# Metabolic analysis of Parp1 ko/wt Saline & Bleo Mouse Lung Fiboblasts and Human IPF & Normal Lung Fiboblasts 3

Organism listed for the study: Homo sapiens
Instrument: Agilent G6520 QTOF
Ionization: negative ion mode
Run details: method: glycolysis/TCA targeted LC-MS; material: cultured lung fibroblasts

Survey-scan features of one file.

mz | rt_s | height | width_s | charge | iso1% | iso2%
315.077 | 135 | 1.5e3 | 33 | 1 | 32 | -
166.041 | 135 | 1.5e3 | 36 | - | - | -
449.174 | 135 | 1.1e3 | 31 | - | - | -
551.521 | 135 | 1.0e3 | 22 | - | - | -
600.508 | 135 | 8.9e2 | 35 | - | - | -
417.322 | 135 | 8.4e2 | 15 | - | - | -
797.549 | 135 | 8.3e2 | 32 | - | - | -
646.612 | 135 | 7.5e2 | 29 | - | - | -
114.025 | 135 | 5.9e2 | 18 | - | - | -
269.246 | 135 | 5.8e2 | 6 | - | - | -
848.619 | 135 | 5.8e2 | 11 | - | - | -
377.083 | 136 | 1.1e3 | 28 | - | - | -
223.176 | 136 | 9.6e2 | 15 | - | - | -
299.022 | 136 | 8.9e2 | 9 | - | - | -
303.230 | 136 | 7.7e2 | 10 | - | - | -
388.814 | 136 | 7.4e2 | 22 | - | - | -
582.511 | 136 | 6.4e2 | 15 | - | - | -
112.050 | 137 | 6.8e2 | 13 | - | - | -
298.049 | 137 | 6.4e2 | 16 | - | - | -
552.323 | 137 | 6.1e2 | 10 | - | - | -
161.044 | 139 | 1.5e3 | 25 | - | - | -
763.577 | 139 | 1.1e3 | 10 | - | - | -
221.154 | 139 | 9.7e2 | 18 | - | - | -
317.097 | 139 | 6.1e2 | 4 | - | - | -
225.026 | 140 | 1.1e3 | 12 | - | - | -
305.028 | 140 | 9.7e2 | 20 | - | - | -
95.013 | 140 | 8.5e2 | 19 | - | - | -
178.087 | 140 | 7.7e2 | 19 | - | - | -
235.174 | 140 | 6.4e2 | 11 | - | - | -
387.018 | 140 | 6.2e2 | 10 | - | - | -
681.583 | 140 | 6.0e2 | 24 | - | - | -
241.057 | 141 | 1.3e3 | 10 | - | - | -
344.172 | 141 | 8.0e2 | 25 | - | - | -
389.290 | 141 | 6.5e2 | 14 | - | - | -
158.125 | 141 | 5.8e2 | 32 | - | - | -
356.102 | 143 | 6.2e2 | 17 | - | - | -
115.039 | 143 | 6.1e2 | 42 | - | - | -
127.050 | 144 | 7.7e2 | 21 | - | - | -
187.101 | 145 | 7.0e2 | 19 | - | - | -
310.122 | 145 | 6.8e2 | 11 | - | - | -
